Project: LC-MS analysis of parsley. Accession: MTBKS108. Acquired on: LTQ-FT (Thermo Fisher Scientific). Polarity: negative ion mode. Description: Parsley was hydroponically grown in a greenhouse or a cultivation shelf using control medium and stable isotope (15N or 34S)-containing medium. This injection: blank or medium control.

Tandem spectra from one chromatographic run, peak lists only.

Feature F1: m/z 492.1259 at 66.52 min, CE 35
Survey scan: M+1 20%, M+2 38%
Peak m/z | height
474.1118 | 123
457.0952 | 28
456.1859 | 999
454.2104 | 583
446.3655 | 249
445.4923 | 363
430.3500 | 29
349.9650 | 31
342.9465 | 56
202.8934 | 29

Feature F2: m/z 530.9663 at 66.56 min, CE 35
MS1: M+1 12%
Peak m/z | height
521.4171 | 252
513.3908 | 187
512.7568 | 82
512.1517 | 509
500.7454 | 95
496.0869 | 83
495.2817 | 228
494.2220 | 126
492.9052 | 293
487.3469 | 193
485.9556 | 72
485.3485 | 178
473.3663 | 93
471.1229 | 348
468.4072 | 235
461.3309 | 116
456.3204 | 147
448.9113 | 111
436.3009 | 111
434.2376 | 408
431.0828 | 63
419.1473 | 121
384.4308 | 115
382.1619 | 155
381.0193 | 552
343.1827 | 126
333.1481 | 72
331.2248 | 258
317.1166 | 88
312.2714 | 45
310.9733 | 159
280.9249 | 999
277.0215 | 88
269.0380 | 215
173.8900 | 73

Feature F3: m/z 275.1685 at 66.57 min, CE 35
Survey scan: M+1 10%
Peak m/z | height
257.2289 | 999

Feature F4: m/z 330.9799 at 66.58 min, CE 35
Peak m/z | height
313.3421 | 999
312.2987 | 296
311.2210 | 95
297.1033 | 36
295.1611 | 158
294.2618 | 96
287.1422 | 22
285.2577 | 28
269.1891 | 63
242.2205 | 21
241.0303 | 51
235.0923 | 99
215.1713 | 34
212.0369 | 59
201.1519 | 58
186.1635 | 21
172.1548 | 27
171.0002 | 65
167.9919 | 28
164.8370 | 29

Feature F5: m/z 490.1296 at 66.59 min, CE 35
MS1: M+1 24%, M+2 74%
Peak m/z | height
472.2797 | 25
454.2050 | 999
445.3575 | 51
444.3413 | 24
443.3324 | 57
421.8296 | 23
400.4236 | 65

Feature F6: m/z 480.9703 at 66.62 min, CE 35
Peak m/z | height
463.3056 | 999
462.2838 | 727
445.2467 | 342
444.3531 | 71
437.4592 | 396
436.7787 | 433
435.2957 | 253
434.3033 | 211
421.2216 | 78
420.2110 | 62
419.4149 | 92
418.1073 | 132
416.7372 | 264
412.9594 | 441
411.0362 | 92
407.4471 | 122
400.2271 | 111
393.7181 | 205
392.4034 | 142
385.0049 | 72
383.3934 | 86
367.6707 | 87
359.4318 | 108
336.7038 | 67
334.1989 | 142
331.0530 | 395
322.2536 | 62
281.0847 | 945
245.2266 | 442
231.0717 | 62
229.1193 | 57
219.0650 | 339
209.9450 | 102
170.8264 | 111
169.0535 | 237
166.7959 | 116

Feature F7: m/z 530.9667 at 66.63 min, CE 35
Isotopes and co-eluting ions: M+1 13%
Peak m/z | height
513.4089 | 302
512.3460 | 853
511.0932 | 372
502.2092 | 156
501.2869 | 76
495.1580 | 509
494.3157 | 143
490.3935 | 153
489.3896 | 459
488.7022 | 212
487.3632 | 378
486.1268 | 231
485.3669 | 429
480.0555 | 171
466.0964 | 168
463.8013 | 71
452.4628 | 83
451.1045 | 93
441.7778 | 168
431.2595 | 440
415.4707 | 129
403.6559 | 117
397.1406 | 214
380.9636 | 251
367.3190 | 71
357.2365 | 123
341.2922 | 111
332.9727 | 179
332.2434 | 129
330.8527 | 999
324.8826 | 81
320.8512 | 94
281.0670 | 790
269.1117 | 370
219.0667 | 239
159.9647 | 167

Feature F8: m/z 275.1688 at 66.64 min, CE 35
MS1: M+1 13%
Peak m/z | height
257.2529 | 999
231.0295 | 20

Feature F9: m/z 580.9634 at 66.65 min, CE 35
Peak m/z | height
576.7543 | 138
563.3434 | 842
562.6218 | 907
561.0690 | 596
546.5897 | 305
545.0180 | 127
544.1915 | 773
537.3185 | 115
536.5662 | 126
535.3832 | 171
534.5202 | 136
532.6574 | 182
523.5392 | 249
521.3065 | 499
520.1664 | 104
513.3633 | 170
508.4495 | 127
496.7869 | 590
493.4228 | 404
483.9698 | 115
479.2601 | 348
478.5645 | 214
464.9006 | 127
451.4302 | 359
439.3559 | 116
436.8970 | 205
396.2614 | 272
390.7602 | 429
388.4144 | 260
381.0690 | 562
371.7617 | 271
319.1134 | 341
280.9962 | 999
258.3098 | 260
223.9586 | 193
169.0036 | 194

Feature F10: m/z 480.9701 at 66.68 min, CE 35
Peak m/z | height
472.9557 | 40
465.6686 | 125
464.2703 | 105
463.2973 | 63
462.1338 | 337
461.1389 | 160
445.3041 | 197
443.3059 | 41
441.9517 | 125
437.2381 | 382
436.0553 | 116
435.1893 | 652
434.0542 | 297
422.5038 | 96
417.3048 | 68
413.2099 | 107
412.3062 | 115
401.1385 | 205
390.9687 | 194
385.3388 | 222
383.4078 | 44
370.4205 | 125
365.0786 | 110
357.2182 | 40
353.3037 | 289
339.1256 | 96
335.2998 | 175
330.8899 | 386
311.2932 | 76
308.0151 | 182
280.9953 | 999
266.3177 | 58
250.0876 | 68
233.1389 | 219
220.2293 | 200
219.0628 | 340

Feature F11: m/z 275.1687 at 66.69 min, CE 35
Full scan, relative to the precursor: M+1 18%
Peak m/z | height
257.1728 | 999

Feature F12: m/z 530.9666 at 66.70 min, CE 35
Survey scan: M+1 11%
Peak m/z | height
513.5154 | 240
512.2371 | 483
510.8476 | 68
501.3764 | 68
499.5001 | 88
497.1757 | 88
495.2563 | 600
494.4797 | 483
491.2189 | 113
488.5140 | 63
487.1277 | 346
486.1876 | 429
485.1839 | 307
484.2462 | 213
479.0986 | 245
471.4135 | 227
469.0048 | 134
465.3823 | 225
458.3677 | 999
455.0120 | 195
446.6863 | 212
435.3122 | 487
434.3913 | 557
430.9285 | 155
430.0679 | 153
420.0839 | 75
381.0624 | 793
377.0687 | 95
331.1282 | 935
327.0602 | 121
281.1847 | 255
277.0079 | 134
238.8170 | 161
218.9339 | 146
187.1070 | 75

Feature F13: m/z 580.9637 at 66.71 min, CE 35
Peak m/z | height
563.2692 | 328
562.4264 | 463
559.9857 | 329
553.9985 | 393
551.2658 | 101
550.3511 | 234
549.7075 | 185
545.4421 | 841
544.3109 | 486
540.2571 | 247
536.6478 | 865
535.3779 | 999
534.4438 | 401
531.4349 | 246
517.3868 | 112
516.1317 | 89
504.5508 | 209
501.2794 | 113
500.4775 | 346
485.3276 | 125
484.0361 | 990
478.4583 | 357
475.4134 | 261
441.2665 | 243
434.6754 | 210
433.4409 | 183
422.8955 | 455
417.0755 | 431
380.8884 | 257
321.2199 | 244
319.1035 | 346
281.1035 | 330
275.1084 | 197
221.7590 | 91
219.1799 | 294

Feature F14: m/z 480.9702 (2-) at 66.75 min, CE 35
Peak m/z | height
476.6307 | 74
463.4141 | 328
460.9714 | 122
445.2237 | 147
437.3475 | 556
435.9495 | 135
435.2762 | 213
434.3169 | 206
422.2542 | 133
421.4937 | 124
419.1042 | 102
399.1606 | 70
397.3459 | 74
393.2890 | 283
391.3576 | 92
388.5107 | 264
384.4258 | 181
380.0452 | 93
379.2700 | 116
375.8693 | 74
367.3170 | 165
335.5841 | 207
331.0516 | 367
325.3748 | 146
317.3152 | 154
311.1613 | 95
281.2262 | 999
280.5771 | 112
273.0095 | 227
259.0165 | 79
255.3709 | 161
245.1998 | 154
221.2898 | 78
219.9582 | 475
201.0840 | 118
169.0463 | 513

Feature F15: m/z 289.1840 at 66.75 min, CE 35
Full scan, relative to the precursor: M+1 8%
Peak m/z | height
271.2599 | 999
245.0756 | 24

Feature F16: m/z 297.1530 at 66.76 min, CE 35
Peak m/z | height
281.0532 | 226
279.1836 | 191
278.2117 | 68
277.1130 | 53
269.2566 | 42
253.2804 | 189
251.0549 | 53
239.0631 | 55
235.2311 | 43
233.9255 | 23
233.1810 | 86
225.1378 | 74
212.0411 | 43
211.1300 | 42
197.0895 | 43
184.1187 | 223
182.9454 | 999
169.9668 | 53

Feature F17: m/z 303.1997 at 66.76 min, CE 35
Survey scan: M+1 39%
Peak m/z | height
287.2031 | 28
285.2178 | 999
259.0981 | 26

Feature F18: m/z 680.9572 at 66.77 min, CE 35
Peak m/z | height
663.1380 | 876
660.9764 | 712
657.8033 | 192
649.7673 | 118
649.0048 | 119
647.1852 | 166
643.8351 | 118
636.1880 | 194
635.3950 | 166
634.4193 | 999
619.4792 | 166
618.7640 | 214
616.5914 | 185
597.1411 | 118
593.6224 | 175
592.3781 | 154
583.3643 | 507
576.1588 | 738
562.0550 | 299
554.0605 | 328
534.3474 | 204
518.5745 | 167
513.2186 | 345
498.5994 | 194
480.8843 | 882
478.9180 | 156
459.9654 | 165
423.4468 | 260
419.1178 | 147
407.1571 | 497
406.0044 | 252
383.7961 | 354
349.3179 | 187
319.1121 | 128
281.0544 | 127
201.0953 | 174

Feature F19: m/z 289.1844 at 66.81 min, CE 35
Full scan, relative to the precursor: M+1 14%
Peak m/z | height
271.2355 | 999

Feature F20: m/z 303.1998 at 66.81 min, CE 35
Peak m/z | height
285.3289 | 999

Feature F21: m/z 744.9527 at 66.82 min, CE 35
Peak m/z | height
726.3315 | 41
718.1950 | 60
689.8738 | 26
685.4782 | 21
681.0035 | 999
670.9497 | 21
656.2934 | 41
654.5459 | 41
642.8295 | 41
614.7316 | 50
601.1490 | 65
599.4982 | 33
563.6516 | 28
554.9948 | 35
543.4053 | 23
509.4301 | 81
508.2472 | 622
507.2926 | 476
489.2828 | 26
482.5436 | 20
463.1072 | 24
379.1575 | 30
280.2886 | 52
279.1813 | 43
255.0890 | 50

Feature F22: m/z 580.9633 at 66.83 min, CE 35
Peak m/z | height
564.7410 | 113
563.6262 | 147
562.0786 | 592
548.6516 | 147
543.5020 | 457
540.8315 | 999
539.9534 | 192
535.4369 | 856
534.4278 | 449
516.7396 | 125
507.4069 | 147
505.5363 | 122
501.2424 | 651
496.9689 | 394
488.3351 | 147
479.4402 | 158
470.1750 | 391
463.1977 | 123
449.3334 | 123
432.3406 | 147
420.1149 | 287
416.2413 | 210
391.3116 | 194
389.1686 | 793
381.2859 | 145
379.8550 | 157
376.2035 | 182
369.3189 | 147
331.0536 | 871
319.1365 | 484
305.2776 | 157
280.9385 | 389
274.0674 | 130
257.1894 | 311
246.9231 | 230
219.7780 | 265

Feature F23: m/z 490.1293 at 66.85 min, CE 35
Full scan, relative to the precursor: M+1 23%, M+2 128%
Peak m/z | height
472.2549 | 40
471.2938 | 29
470.4699 | 40
469.3687 | 55
454.1899 | 999
452.2220 | 39
446.9883 | 20
444.3092 | 79
441.5285 | 26
430.3680 | 45
409.4798 | 31
405.0541 | 22
359.2761 | 106
301.3303 | 38
283.1301 | 37

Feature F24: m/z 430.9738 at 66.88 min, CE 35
Peak m/z | height
425.0641 | 178
415.2851 | 170
413.2386 | 958
412.2516 | 526
410.0530 | 189
402.1122 | 212
399.4500 | 78
394.7291 | 123
393.1480 | 90
392.0783 | 481
390.7797 | 163
387.3735 | 305
386.1600 | 343
385.3328 | 939
384.0962 | 170
374.9260 | 115
371.2920 | 444
367.1823 | 150
365.1984 | 139
357.0931 | 121
335.0727 | 84
333.8164 | 84
331.4110 | 146
322.1358 | 109
289.2555 | 102
283.3475 | 195
281.1810 | 622
267.1514 | 115
259.2155 | 170
242.9801 | 288
234.0958 | 140
231.0527 | 108
185.0288 | 109
183.0043 | 209
171.1312 | 170
168.8688 | 999

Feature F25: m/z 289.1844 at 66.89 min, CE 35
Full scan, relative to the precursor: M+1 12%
Peak m/z | height
271.1762 | 999

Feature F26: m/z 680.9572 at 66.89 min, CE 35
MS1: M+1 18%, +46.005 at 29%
Peak m/z | height
666.0052 | 173
663.5137 | 999
662.7425 | 701
660.9311 | 339
660.0032 | 287
650.9666 | 322
635.2186 | 593
632.9659 | 241
623.6997 | 187
612.4608 | 214
580.0400 | 229
577.2609 | 187
541.4517 | 574
531.3792 | 246
529.4487 | 198
488.2334 | 201
477.0259 | 187
470.1393 | 203
468.1960 | 185
408.1799 | 171
383.2769 | 463
373.7493 | 118
369.1282 | 117
362.3832 | 295
349.9761 | 252
331.1813 | 159
319.2227 | 121
281.0103 | 204

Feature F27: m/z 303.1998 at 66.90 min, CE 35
Peak m/z | height
287.1413 | 39
285.3028 | 999

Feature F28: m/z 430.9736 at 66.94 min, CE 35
Peak m/z | height
415.2082 | 420
413.1904 | 891
412.3358 | 977
411.2225 | 213
402.4679 | 82
399.1826 | 77
397.2895 | 174
395.3612 | 280
393.1425 | 275
392.2423 | 285
387.1211 | 345
385.2325 | 418
384.1368 | 269
379.2855 | 83
374.0631 | 226
370.9205 | 220
368.3549 | 136
363.0836 | 174
356.7557 | 177
330.9874 | 88
326.3776 | 88
315.3747 | 99
308.3495 | 129
287.6841 | 117
281.0474 | 645
279.2149 | 87
269.0506 | 179
261.1874 | 88
257.9877 | 145
244.7904 | 87
243.1910 | 256
230.9883 | 106
185.2347 | 230
184.0117 | 83
177.1417 | 168
169.0491 | 999

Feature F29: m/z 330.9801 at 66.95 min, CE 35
Peak m/z | height
313.1250 | 999
302.3521 | 45
295.2352 | 53
288.3297 | 22
287.0464 | 127
285.1984 | 85
273.1594 | 61
269.2798 | 80
268.3330 | 26
241.3027 | 38
234.8577 | 39
201.0475 | 21
146.8732 | 45
144.8174 | 23

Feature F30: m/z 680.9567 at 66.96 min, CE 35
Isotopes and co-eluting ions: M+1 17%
Peak m/z | height
652.0805 | 99
645.4027 | 562
642.5158 | 167
636.8727 | 617
635.2637 | 426
634.5495 | 394
628.4590 | 295
612.8009 | 132
612.1481 | 116
597.2769 | 107
592.1237 | 90
588.5572 | 341
587.5093 | 312
585.0500 | 107
534.7703 | 640
530.9319 | 158
529.1835 | 124
497.2316 | 102
493.1740 | 82
471.3165 | 73
446.2603 | 478
431.2617 | 189
418.8439 | 107
381.0498 | 999
331.2317 | 107
313.2003 | 210
260.0890 | 116
249.9218 | 142

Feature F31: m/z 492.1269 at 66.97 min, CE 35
Peak m/z | height
473.8213 | 48
456.3457 | 999
455.7148 | 89
454.1377 | 311
449.0612 | 28
447.5473 | 21
446.4589 | 340
445.3631 | 459
436.8136 | 20
430.2434 | 35
423.9337 | 23
412.2341 | 29
404.0644 | 47
402.7051 | 28
390.3872 | 24
342.9876 | 48
315.1725 | 30
304.9326 | 27
266.0423 | 21
151.0884 | 24

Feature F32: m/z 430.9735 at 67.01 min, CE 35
Peak m/z | height
414.2568 | 169
413.4822 | 383
412.6509 | 835
411.2223 | 322
407.4757 | 167
397.1044 | 49
394.2624 | 268
392.4285 | 53
391.1945 | 147
387.2272 | 600
386.3225 | 228
385.2506 | 729
384.0616 | 49
371.4040 | 49
369.0958 | 48
368.2237 | 131
360.1865 | 147
359.2997 | 52
347.2618 | 80
345.2707 | 133
342.0874 | 49
331.3013 | 56
323.1031 | 124
310.9141 | 100
303.3139 | 72
293.3615 | 68
281.1095 | 999
274.2215 | 105
273.2630 | 121
259.2365 | 167
231.0919 | 117
225.2475 | 49
219.2677 | 65
171.1942 | 153
169.1128 | 747
154.9515 | 49

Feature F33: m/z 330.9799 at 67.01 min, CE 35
Peak m/z | height
316.1487 | 30
313.3888 | 999
312.6622 | 427
295.3296 | 127
294.2457 | 26
287.0036 | 138
284.3541 | 39
273.2615 | 29
268.2026 | 27
257.7957 | 69
234.9364 | 42
184.9736 | 35

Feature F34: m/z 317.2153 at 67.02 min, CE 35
Peak m/z | height
299.3151 | 999
273.1724 | 36
270.8385 | 44

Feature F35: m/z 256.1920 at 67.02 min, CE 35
Peak m/z | height
239.2007 | 754
238.1967 | 104
212.0695 | 31
195.2269 | 999

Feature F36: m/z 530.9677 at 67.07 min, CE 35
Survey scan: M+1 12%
Peak m/z | height
521.9790 | 143
513.1819 | 416
512.2248 | 603
502.5102 | 174
495.3408 | 88
494.6798 | 186
487.0790 | 251
485.2184 | 999
484.0949 | 41
471.5753 | 186
470.9374 | 131
466.7773 | 98
463.0080 | 119
457.2712 | 50
456.1296 | 116
447.1091 | 117
441.7668 | 95
434.2350 | 223
419.1177 | 177
416.8864 | 64
413.0733 | 266
399.1633 | 102
381.1143 | 157
331.0913 | 258
307.2531 | 45
280.9985 | 812
277.2679 | 137
261.0372 | 83
257.0108 | 129
243.1923 | 98
227.1751 | 94
219.0928 | 295
201.1234 | 116
168.9640 | 70

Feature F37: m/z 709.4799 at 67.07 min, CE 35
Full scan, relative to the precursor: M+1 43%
Peak m/z | height
692.3231 | 21
666.4494 | 36
665.8196 | 219
663.9730 | 130
658.5207 | 47
651.1230 | 45
645.7264 | 33
636.8891 | 22
626.6258 | 90
624.8112 | 52
618.2800 | 94
604.3715 | 34
580.1854 | 20
574.5344 | 51
555.0731 | 63
488.1922 | 26
483.4866 | 105
474.0950 | 35
454.5181 | 24
448.2621 | 86
447.4145 | 92
444.4138 | 62
381.0162 | 39
339.3002 | 34
280.3472 | 280
279.2753 | 999

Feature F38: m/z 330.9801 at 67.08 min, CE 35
Peak m/z | height
315.2547 | 29
313.2587 | 999
310.9266 | 36
301.8569 | 27
297.0334 | 38
295.2692 | 29
287.1942 | 63
286.1252 | 23
271.2936 | 90
269.2302 | 31
254.2930 | 27
234.9697 | 76
184.7931 | 20

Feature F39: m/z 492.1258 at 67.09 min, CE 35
Peak m/z | height
477.2789 | 39
474.2509 | 45
473.3045 | 49
472.2960 | 42
464.3046 | 73
456.2059 | 999
454.2379 | 485
447.4272 | 32
446.4232 | 279
445.5247 | 644
431.3253 | 36
343.0801 | 106
293.1602 | 33

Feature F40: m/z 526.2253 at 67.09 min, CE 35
Peak m/z | height
509.4166 | 255
508.2682 | 539
505.7681 | 216
493.4232 | 236
488.1592 | 231
482.1045 | 999
481.1292 | 152
479.9628 | 239
445.2714 | 337
438.2593 | 218
435.9154 | 88
429.6810 | 116
405.3412 | 97
391.3621 | 153
307.3575 | 346
281.1206 | 115
275.8393 | 89
